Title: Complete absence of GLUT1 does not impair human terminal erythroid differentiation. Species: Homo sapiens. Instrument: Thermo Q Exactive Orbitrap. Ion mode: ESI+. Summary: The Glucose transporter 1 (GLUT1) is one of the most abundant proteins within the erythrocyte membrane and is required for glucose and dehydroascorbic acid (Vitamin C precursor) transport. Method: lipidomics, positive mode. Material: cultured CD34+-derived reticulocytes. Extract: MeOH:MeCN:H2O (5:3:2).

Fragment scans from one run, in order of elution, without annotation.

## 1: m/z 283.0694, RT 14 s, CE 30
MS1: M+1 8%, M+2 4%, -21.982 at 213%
strong (>30%): 283.0696
weak (<5%): 152.9591 164.9300

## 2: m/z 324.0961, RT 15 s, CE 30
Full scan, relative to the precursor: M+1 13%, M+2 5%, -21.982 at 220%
strong (>30%): 283.0695

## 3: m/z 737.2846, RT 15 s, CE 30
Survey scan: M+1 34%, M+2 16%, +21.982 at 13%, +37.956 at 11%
strong (>30%): 112.8962 261.0874 283.0695 299.0439
medium (5-30%): 79.1083 114.8930 135.9772 301.0418 323.1221 357.1097 375.3285 525.9678

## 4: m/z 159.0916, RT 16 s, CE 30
strong (>30%): 98.9193 98.9847
medium (5-30%): 92.1025 132.0804 159.0921

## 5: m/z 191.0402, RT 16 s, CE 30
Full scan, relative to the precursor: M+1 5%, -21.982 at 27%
strong (>30%): 191.0401
medium (5-30%): 173.0297
weak (<5%): 62.9825 92.1029 114.8934 149.0233 150.0139

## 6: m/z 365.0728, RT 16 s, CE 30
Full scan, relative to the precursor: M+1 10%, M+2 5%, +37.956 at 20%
strong (>30%): 283.0695

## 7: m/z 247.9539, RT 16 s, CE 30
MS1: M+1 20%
strong (>30%): 82.9456 104.9926 105.9961
medium (5-30%): 80.9485 164.9305 202.1053
weak (<5%): 65.9674 148.1553 221.2294

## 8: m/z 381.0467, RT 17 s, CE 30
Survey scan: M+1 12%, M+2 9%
strong (>30%): 299.0436

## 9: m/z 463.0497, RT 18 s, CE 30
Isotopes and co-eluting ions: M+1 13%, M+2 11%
strong (>30%): 299.0436
medium (5-30%): 98.9193 283.0695

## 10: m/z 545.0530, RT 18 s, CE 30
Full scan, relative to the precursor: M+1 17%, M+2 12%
strong (>30%): 299.0437
medium (5-30%): 283.0698

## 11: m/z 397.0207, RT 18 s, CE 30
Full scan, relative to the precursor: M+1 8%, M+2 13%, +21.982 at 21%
strong (>30%): 299.0437 315.0172
medium (5-30%): 114.8935

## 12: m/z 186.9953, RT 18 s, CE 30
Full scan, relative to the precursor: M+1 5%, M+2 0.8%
strong (>30%): 104.9927

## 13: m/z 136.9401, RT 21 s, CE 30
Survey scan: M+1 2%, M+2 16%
strong (>30%): 92.1060 136.9404

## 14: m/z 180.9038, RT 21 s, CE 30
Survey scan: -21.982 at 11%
strong (>30%): 180.9037
medium (5-30%): 98.9757 116.9863
weak (<5%): 62.9824 94.9301 98.9198 123.0804 124.0750 134.9962 140.0679 140.1045

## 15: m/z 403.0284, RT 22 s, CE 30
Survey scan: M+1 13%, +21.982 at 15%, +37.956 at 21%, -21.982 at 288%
strong (>30%): 283.0696
medium (5-30%): 96.9222 98.9195 196.8780 212.8521 283.0399
weak (<5%): 277.0607

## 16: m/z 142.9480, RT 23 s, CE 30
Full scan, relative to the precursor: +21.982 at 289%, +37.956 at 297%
strong (>30%): 124.9377 142.9482
weak (<5%): 81.0720 82.9453 84.0816 97.8527 119.0199

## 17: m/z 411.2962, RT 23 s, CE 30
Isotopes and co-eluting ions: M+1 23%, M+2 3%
strong (>30%): 352.2227
medium (5-30%): 104.9926

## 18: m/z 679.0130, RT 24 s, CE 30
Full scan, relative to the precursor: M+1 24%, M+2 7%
strong (>30%): 104.9928 186.9954 268.9971
medium (5-30%): 51.0801 72.9857 92.1035 112.8960 180.8493 275.2078 294.2651 333.7621

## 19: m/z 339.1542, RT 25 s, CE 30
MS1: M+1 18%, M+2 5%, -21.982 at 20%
strong (>30%): 62.9826 339.1540
medium (5-30%): 92.1031 130.0025 187.0164

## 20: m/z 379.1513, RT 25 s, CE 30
strong (>30%): 92.1031 140.1112 206.9329 320.1579

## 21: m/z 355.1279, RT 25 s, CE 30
strong (>30%): 78.9564 92.1039 164.9301 191.0765 355.1261
medium (5-30%): 52.0546 52.0824 62.9824 135.9968 256.0682 261.0205 285.0100 288.8456

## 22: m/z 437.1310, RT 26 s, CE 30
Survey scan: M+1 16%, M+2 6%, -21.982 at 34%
strong (>30%): 78.9564 142.9485 355.1271
medium (5-30%): 60.0743 92.1021 143.0561 169.9118

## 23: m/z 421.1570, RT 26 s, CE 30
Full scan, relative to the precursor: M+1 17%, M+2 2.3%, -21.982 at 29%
strong (>30%): 62.9826 339.1544
medium (5-30%): 54.0853 67.0711 92.1007 92.1063 134.8251 144.9843 239.7884 415.0036

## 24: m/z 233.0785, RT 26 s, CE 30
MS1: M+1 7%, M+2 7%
strong (>30%): 130.0862 233.0796
medium (5-30%): 96.0558 173.0327 191.0450

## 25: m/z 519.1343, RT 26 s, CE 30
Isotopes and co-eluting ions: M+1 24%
strong (>30%): 60.7555 66.3098 72.1303 79.8009 86.5953 106.4510 313.9426 355.1278 420.7552

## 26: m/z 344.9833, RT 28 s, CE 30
strong (>30%): 104.9927 220.8966 262.9820
medium (5-30%): 94.9308 106.9626 180.9027 202.8857 299.2490

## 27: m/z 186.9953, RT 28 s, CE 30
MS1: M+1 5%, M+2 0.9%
strong (>30%): 104.9927

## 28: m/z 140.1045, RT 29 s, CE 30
strong (>30%): 74.0972 98.9759 98.9847 116.9724 116.9862 140.1051
medium (5-30%): 56.9655 92.1045 97.0500 98.0579 103.9100 111.0655 112.0753 114.0892 134.9964

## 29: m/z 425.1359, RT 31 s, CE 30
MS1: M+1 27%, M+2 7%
strong (>30%): 92.1027 96.9223 109.1185 425.1328
medium (5-30%): 54.0042

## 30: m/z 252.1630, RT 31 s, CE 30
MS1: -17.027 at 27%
strong (>30%): 84.0814 92.1002 92.1061 161.0955 241.8508
medium (5-30%): 84.9372

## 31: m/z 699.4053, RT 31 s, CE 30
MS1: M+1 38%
strong (>30%): 52.9832 84.0811 92.1021 105.0722 163.0705 298.2024 634.3489

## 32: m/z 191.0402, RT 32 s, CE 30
strong (>30%): 149.0233 191.0398
medium (5-30%): 92.1024 135.0804 167.0555

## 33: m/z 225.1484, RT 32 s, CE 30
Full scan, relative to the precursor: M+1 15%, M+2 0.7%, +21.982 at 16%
strong (>30%): 225.1483
medium (5-30%): 119.0191 142.0349 161.0657
weak (<5%): 57.0708 101.0086 124.0243 137.0295 160.0451 179.0767

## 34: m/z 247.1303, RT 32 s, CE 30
strong (>30%): 82.9456 104.9926
medium (5-30%): 92.1015 92.1061 140.9941 159.0915 164.9299 188.0705 201.1018 247.1303

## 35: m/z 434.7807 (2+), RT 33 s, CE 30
strong (>30%): 102.0917 123.1172 202.1072 334.7278 434.7790
medium (5-30%): 62.0606 62.1154 70.0279 81.0704 83.6242 84.0814 86.9045 92.1019 193.1402 234.1770 244.9718 284.1877 324.2153 485.2864 685.3804 743.2023

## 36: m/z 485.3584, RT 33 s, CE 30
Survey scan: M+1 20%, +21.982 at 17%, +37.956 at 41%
strong (>30%): 102.0917 241.0478 391.2869 485.3569
medium (5-30%): 60.9659 72.0557 151.0883 157.1008 187.7963

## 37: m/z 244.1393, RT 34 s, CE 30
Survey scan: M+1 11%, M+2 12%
strong (>30%): 119.0192 142.0349 161.0658 179.0764
medium (5-30%): 92.1009 101.0088 124.0248 137.0293 160.0452 203.0519
weak (<5%): 122.9500 143.0559 179.0404

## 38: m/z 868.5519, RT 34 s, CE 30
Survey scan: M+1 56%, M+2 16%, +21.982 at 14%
strong (>30%): 75.0328 102.0918 128.9732 139.8443 494.0699 503.2153 515.7294 801.9077

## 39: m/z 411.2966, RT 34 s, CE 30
strong (>30%): 92.1027 104.9926 352.2226
medium (5-30%): 116.1256 288.1379

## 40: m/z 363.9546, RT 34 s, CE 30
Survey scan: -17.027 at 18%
strong (>30%): 104.9928
medium (5-30%): 50.2780 55.1848 59.1709 62.4731 184.7894 261.8383 287.3751
